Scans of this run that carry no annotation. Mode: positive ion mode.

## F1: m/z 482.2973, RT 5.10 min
117.0429 | 2 / 364.3127 | 100 / 365.3165 | 24 / 366.3199 | 3 / 400.2910 | 2 / 402.2914 | 1 / 446.3193 | 15 / 447.3235 | 4.

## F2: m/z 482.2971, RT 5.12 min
117.0429 | 4 / 364.3127 | 100 / 365.3161 | 25 / 366.3184 | 3 / 400.2899 | 2 / 402.2883 | 1 / 446.3173 | 13 / 447.3207 | 3.

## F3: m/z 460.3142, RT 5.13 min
117.0434 | 6 / 162.0897 | 13 / 364.3127 | 100 / 365.3161 | 25 / 366.3171 | 4 / 392.3085 | 38 / 393.3139 | 8 / 400.2910 | 9 / 402.2868 | 5 / 428.2901 | 5.

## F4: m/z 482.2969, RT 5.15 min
105.0402 | 1 / 117.0438 | 4 / 231.1002 | 1 / 364.3128 | 100 / 365.3167 | 25 / 366.3180 | 4 / 400.2860 | 3 / 402.2855 | 1 / 446.3186 | 17 / 447.3208 | 4.

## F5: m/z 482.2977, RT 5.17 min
117.0431 | 4 / 364.3126 | 100 / 365.3158 | 25 / 366.3198 | 3 / 400.2902 | 1 / 446.3184 | 12 / 447.3229 | 4.

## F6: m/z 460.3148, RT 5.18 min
117.0428 | 4 / 162.0902 | 11 / 364.3126 | 100 / 365.3171 | 25 / 366.3153 | 4 / 392.3087 | 44 / 393.3156 | 9 / 400.2899 | 14 / 402.2859 | 6 / 428.2885 | 6.

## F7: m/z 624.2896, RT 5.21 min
393.9646 | 2 / 413.9718 | 1 / 415.9658 | 1 / 455.9829 | 2 / 475.9901 | 2 / 477.9851 | 4 / 540.0044 | 12 / 545.2533 | 2 / 558.0160 | 4 / 622.0289 | 100.

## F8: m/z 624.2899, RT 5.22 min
393.9625 | 2 / 415.9657 | 1 / 455.9829 | 2 / 475.9893 | 2 / 477.9850 | 4 / 540.0037 | 11 / 545.2536 | 2 / 558.0151 | 4 / 605.2751 | 2 / 622.0286 | 100.

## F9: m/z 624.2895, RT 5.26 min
393.9641 | 3 / 413.9704 | 2 / 415.9666 | 2 / 455.9821 | 2 / 475.9892 | 3 / 477.9851 | 4 / 540.0039 | 12 / 541.0056 | 1 / 558.0150 | 4 / 622.0286 | 100.

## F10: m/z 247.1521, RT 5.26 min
83.0300 | 14 / 107.0317 | 4 / 115.0323 | 5 / 124.0607 | 100 / 125.0621 | 6 / 148.0645 | 21 / 165.0916 | 7 / 178.0805 | 4 / 228.0764 | 9.

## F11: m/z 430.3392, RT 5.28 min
109.0723 | 10 / 263.2227 | 10 / 280.2518 | 15 / 312.2790 | 17 / 352.3123 | 14 / 362.3325 | 100 / 363.3351 | 22 / 394.3593 | 38 / 395.3634 | 9 / 398.3091 | 12.

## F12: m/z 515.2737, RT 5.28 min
117.0423 | 3 / 119.0583 | 3 / 133.0752 | 3 / 283.2499 | 4 / 362.2946 | 3 / 398.2759 | 11 / 400.2694 | 4 / 480.2766 | 2 / 513.3405 | 4 / 515.2719 | 100.

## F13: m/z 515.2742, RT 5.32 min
117.0435 | 7 / 119.0584 | 5 / 173.1146 | 4 / 195.0652 | 3 / 256.2456 | 6 / 362.2916 | 5 / 398.2727 | 14 / 399.2769 | 8 / 400.2715 | 6 / 515.2733 | 100.

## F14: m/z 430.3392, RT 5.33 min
100.0826 | 17 / 123.0931 | 8 / 133.0749 | 8 / 280.2515 | 17 / 312.2780 | 10 / 362.3326 | 100 / 363.3369 | 26 / 394.3608 | 26 / 395.3622 | 7 / 398.3099 | 12.

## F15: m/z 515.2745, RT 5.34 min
91.0249 | 4 / 117.0431 | 8 / 119.0218 | 4 / 133.0735 | 4 / 167.0636 | 4 / 256.2480 | 6 / 362.3327 | 6 / 398.2709 | 12 / 400.2715 | 6 / 515.2731 | 100.

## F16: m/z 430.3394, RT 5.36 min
83.0540 | 10 / 95.0562 | 6 / 100.0830 | 9 / 280.2510 | 12 / 312.2817 | 7 / 362.3335 | 100 / 363.3359 | 23 / 394.3599 | 24 / 395.3652 | 7 / 398.3107 | 9.

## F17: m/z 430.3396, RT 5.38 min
83.0537 | 9 / 100.0827 | 17 / 263.2221 | 9 / 280.2498 | 14 / 312.2783 | 9 / 362.3343 | 100 / 363.3358 | 25 / 394.3596 | 28 / 395.3640 | 9 / 398.3106 | 16.

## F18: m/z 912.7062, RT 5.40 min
262.1231 | 8 / 376.2061 | 4 / 489.3022 | 3 / 490.2962 | 3 / 616.3918 | 8 / 785.5955 | 7 / 909.5524 | 3 / 910.5551 | 3 / 912.7030 | 100.

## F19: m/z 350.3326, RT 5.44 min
81.0368 | 9 / 83.0527 | 14 / 107.0572 | 9 / 111.0517 | 10 / 117.0449 | 9 / 121.0752 | 11 / 135.0916 | 9 / 149.1065 | 11 / 268.2494 | 16 / 350.3321 | 100.

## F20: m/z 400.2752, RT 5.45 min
105.0422 | 8 / 237.1101 | 10 / 252.1249 | 8 / 322.2092 | 11 / 323.2105 | 9 / 351.1792 | 5 / 400.2740 | 100.

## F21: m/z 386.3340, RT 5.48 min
109.0745 | 3 / 123.0890 | 5 / 135.0924 | 3 / 151.1238 | 2 / 189.1476 | 2 / 259.2287 | 4 / 304.2489 | 17 / 305.2566 | 3 / 384.3171 | 3 / 386.3339 | 100.

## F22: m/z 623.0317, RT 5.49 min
393.9636 | 18 / 413.9706 | 13 / 415.9666 | 11 / 455.9829 | 17 / 475.9894 | 19 / 477.9858 | 34 / 540.0044 | 85 / 541.0085 | 10 / 558.0151 | 29 / 623.0320 | 100.

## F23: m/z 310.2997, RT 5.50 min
72.0117 | 47 / 95.0567 | 5 / 100.0475 | 11 / 114.0642 | 16 / 116.0785 | 12 / 128.0814 | 16 / 142.1003 | 9 / 156.1154 | 16 / 170.1331 | 8 / 310.2979 | 100.

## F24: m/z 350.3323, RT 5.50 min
69.0373 | 7 / 83.0540 | 13 / 95.0559 | 9 / 97.0704 | 11 / 107.0580 | 16 / 111.0513 | 7 / 142.0981 | 9 / 149.1118 | 9 / 268.2503 | 18 / 350.3318 | 100.

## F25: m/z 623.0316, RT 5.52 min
331.9440 | 12 / 393.9634 | 20 / 413.9710 | 12 / 415.9660 | 13 / 455.9831 | 17 / 475.9901 | 23 / 477.9854 | 37 / 540.0038 | 90 / 558.0156 | 29 / 623.0323 | 100.

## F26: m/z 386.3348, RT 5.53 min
81.0367 | 2 / 123.0900 | 3 / 135.0904 | 3 / 163.1273 | 3 / 177.1451 | 3 / 189.1469 | 2 / 259.2264 | 2 / 304.2529 | 18 / 305.2556 | 4 / 386.3346 | 100.

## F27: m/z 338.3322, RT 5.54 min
116.0798 | 2 / 156.1188 | 3 / 170.1318 | 5 / 184.1486 | 4 / 254.2360 | 5 / 256.2125 | 3 / 256.2492 | 100 / 257.2505 | 14 / 336.3233 | 3 / 338.3345 | 20.

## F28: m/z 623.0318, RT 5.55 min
331.9443 | 13 / 393.9635 | 22 / 413.9694 | 13 / 415.9666 | 14 / 455.9828 | 18 / 475.9897 | 23 / 477.9848 | 37 / 540.0034 | 98 / 558.0146 | 30 / 623.0306 | 100.

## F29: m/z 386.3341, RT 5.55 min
105.0413 | 2 / 109.0722 | 2 / 123.0893 | 3 / 149.1086 | 3 / 163.1269 | 3 / 177.1425 | 3 / 259.2275 | 3 / 304.2522 | 20 / 305.2542 | 5 / 386.3348 | 100.

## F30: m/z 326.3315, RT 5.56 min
83.0557 | 1 / 88.0439 | 2 / 102.0629 | 3 / 116.0799 | 2 / 144.1145 | 1 / 156.1141 | 1 / 172.1484 | 1 / 256.2493 | 40 / 257.2518 | 7 / 326.3315 | 100.

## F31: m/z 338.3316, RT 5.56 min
88.0446 | 3 / 102.0629 | 3 / 256.2491 | 100 / 257.2523 | 16 / 258.2570 | 2 / 338.3308 | 25.

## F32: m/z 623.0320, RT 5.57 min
331.9440 | 11 / 393.9639 | 21 / 413.9709 | 14 / 415.9662 | 13 / 455.9828 | 19 / 475.9891 | 20 / 477.9849 | 35 / 540.0035 | 90 / 558.0146 | 28 / 623.0319 | 100.

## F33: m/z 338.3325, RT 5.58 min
88.0444 | 3 / 102.0624 | 4 / 116.0803 | 1 / 256.2490 | 100 / 257.2522 | 16 / 258.2550 | 2 / 338.3318 | 20.

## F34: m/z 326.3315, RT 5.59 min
88.0439 | 3 / 102.0627 | 3 / 144.1135 | 2 / 172.1504 | 1 / 256.2496 | 42 / 257.2523 | 7 / 258.2553 | 1 / 284.2824 | 1 / 324.3084 | 2 / 326.3313 | 100.

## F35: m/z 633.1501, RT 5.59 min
223.0473 | 7 / 225.0425 | 5 / 286.9932 | 5 / 299.0516 | 6 / 300.0507 | 6 / 301.0488 | 6 / 355.0609 | 10 / 356.0629 | 9 / 357.0600 | 19 / 633.1494 | 100.

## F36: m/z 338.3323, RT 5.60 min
88.0446 | 3 / 102.0621 | 3 / 116.0798 | 1 / 256.2490 | 100 / 257.2524 | 17 / 258.2551 | 2 / 338.3318 | 19.

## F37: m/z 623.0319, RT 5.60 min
393.9633 | 18 / 413.9701 | 12 / 415.9658 | 12 / 455.9826 | 16 / 475.9898 | 18 / 477.9853 | 35 / 540.0037 | 87 / 541.0048 | 10 / 558.0157 | 28 / 623.0312 | 100.

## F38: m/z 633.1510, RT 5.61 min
223.0470 | 6 / 224.0476 | 4 / 286.9961 | 4 / 299.0508 | 4 / 301.0493 | 7 / 355.0600 | 8 / 356.0613 | 7 / 357.0601 | 15 / 358.0607 | 5 / 633.1507 | 100.

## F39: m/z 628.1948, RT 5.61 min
223.0467 | 53 / 225.0268 | 28 / 266.9856 | 14 / 284.9973 | 39 / 299.0503 | 47 / 355.0611 | 100 / 356.0611 | 34 / 357.0587 | 20 / 359.0201 | 25 / 371.0923 | 20.

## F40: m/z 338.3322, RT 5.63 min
88.0448 | 3 / 102.0623 | 3 / 116.0796 | 1 / 256.2491 | 100 / 257.2526 | 16 / 258.2555 | 1 / 338.3321 | 18.

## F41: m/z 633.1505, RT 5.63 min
223.0469 | 6 / 225.0423 | 5 / 284.9987 | 4 / 299.0497 | 6 / 301.0477 | 6 / 355.0619 | 11 / 356.0610 | 8 / 357.0584 | 17 / 358.0576 | 6 / 633.1510 | 100.

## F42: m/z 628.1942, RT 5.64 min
223.0471 | 56 / 225.0275 | 26 / 281.0385 | 15 / 284.9964 | 46 / 299.0503 | 50 / 355.0604 | 100 / 356.0620 | 37 / 357.0585 | 21 / 359.0194 | 23 / 371.0934 | 23.

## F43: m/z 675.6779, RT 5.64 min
256.2491 | 15 / 257.2529 | 3 / 338.3322 | 100 / 339.3355 | 26 / 340.3391 | 3.

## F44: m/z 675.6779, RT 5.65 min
256.2495 | 20 / 257.2523 | 3 / 338.3323 | 100 / 339.3354 | 25 / 340.3390 | 3.

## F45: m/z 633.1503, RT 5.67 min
223.0483 | 6 / 284.9972 | 7 / 286.9953 | 6 / 299.0520 | 5 / 301.0491 | 6 / 355.0607 | 9 / 356.0615 | 7 / 357.0588 | 16 / 358.0602 | 6 / 633.1503 | 100.

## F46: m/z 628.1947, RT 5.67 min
223.0468 | 50 / 225.0271 | 27 / 284.9967 | 47 / 299.0499 | 44 / 300.0503 | 14 / 355.0610 | 100 / 356.0618 | 36 / 357.0591 | 20 / 359.0206 | 22 / 371.0928 | 17.

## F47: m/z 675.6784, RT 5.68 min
256.2492 | 18 / 257.2539 | 4 / 338.3324 | 100 / 339.3354 | 25 / 340.3380 | 4.

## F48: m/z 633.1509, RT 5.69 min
117.0423 | 5 / 223.0470 | 7 / 224.0470 | 6 / 286.9948 | 6 / 299.0536 | 7 / 301.0485 | 6 / 355.0591 | 11 / 356.0604 | 6 / 357.0590 | 16 / 633.1500 | 100.

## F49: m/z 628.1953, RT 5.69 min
223.0470 | 63 / 225.0261 | 26 / 284.9960 | 48 / 299.0495 | 60 / 355.0605 | 100 / 356.0613 | 34 / 357.0574 | 19 / 359.0204 | 28 / 371.0937 | 21 / 625.0333 | 17.

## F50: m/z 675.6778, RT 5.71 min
256.2490 | 18 / 257.2534 | 3 / 338.3321 | 100 / 339.3356 | 25 / 340.3400 | 2.

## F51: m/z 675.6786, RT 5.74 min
256.2490 | 18 / 257.2522 | 4 / 338.3320 | 100 / 339.3356 | 29 / 340.3373 | 3.

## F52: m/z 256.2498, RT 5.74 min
88.0445 | 14 / 95.0537 | 5 / 102.0617 | 11 / 107.0544 | 6 / 212.2200 | 6 / 256.2491 | 100.

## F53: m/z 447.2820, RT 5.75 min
95.0562 | 5 / 105.0399 | 5 / 151.9913 | 5 / 187.0168 | 100 / 187.0565 | 7 / 188.0194 | 12 / 205.0292 | 9 / 359.0214 | 4 / 445.3083 | 5 / 447.2826 | 12.

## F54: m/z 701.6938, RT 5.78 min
117.0434 | 12 / 205.0803 | 8 / 256.2502 | 7 / 338.3316 | 46 / 339.3362 | 23 / 364.3502 | 100 / 365.3547 | 23 / 391.1087 | 11 / 427.1030 | 24 / 699.5323 | 14.

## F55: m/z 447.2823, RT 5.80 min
137.1077 | 3 / 157.0774 | 3 / 179.0839 | 3 / 187.0162 | 100 / 187.0562 | 19 / 188.0186 | 11 / 205.0281 | 6 / 211.0561 | 5 / 225.0760 | 5 / 447.2792 | 11.

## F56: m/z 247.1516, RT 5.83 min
107.0317 | 7 / 124.0607 | 100 / 125.0628 | 9 / 148.0624 | 27 / 149.0651 | 10 / 159.0940 | 4 / 165.0884 | 12.

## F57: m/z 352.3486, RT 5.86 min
102.0624 | 2 / 105.0414 | 2 / 119.0577 | 2 / 133.0765 | 3 / 143.0600 | 2 / 145.0766 | 2 / 199.9474 | 3 / 270.2659 | 100 / 271.2691 | 18 / 352.3476 | 21.

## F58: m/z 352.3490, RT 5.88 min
88.0443 | 2 / 102.0618 | 2 / 109.0725 | 1 / 119.0589 | 1 / 133.0775 | 1 / 270.2654 | 100 / 271.2693 | 15 / 272.2738 | 1 / 352.3481 | 23.

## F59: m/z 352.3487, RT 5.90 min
88.0446 | 3 / 102.0621 | 2 / 116.0794 | 1 / 199.9471 | 1 / 270.2655 | 100 / 271.2688 | 17 / 272.2722 | 2 / 352.3477 | 21.

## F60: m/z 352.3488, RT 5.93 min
88.0448 | 1 / 102.0624 | 2 / 199.9474 | 2 / 270.2658 | 100 / 271.2691 | 17 / 272.2724 | 2 / 352.3479 | 21.

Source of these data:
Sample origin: Lyngbya sp.
MS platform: impact HD
This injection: setting: Papua New Guinea; extract: dichloromethane-methanol (2:1); latitude and longitude as deposited: 4.27 S, 152.34 E; material: cyanobacterial biomass; shrimp association: shrimp
Title: Moorena bouillonii extracts
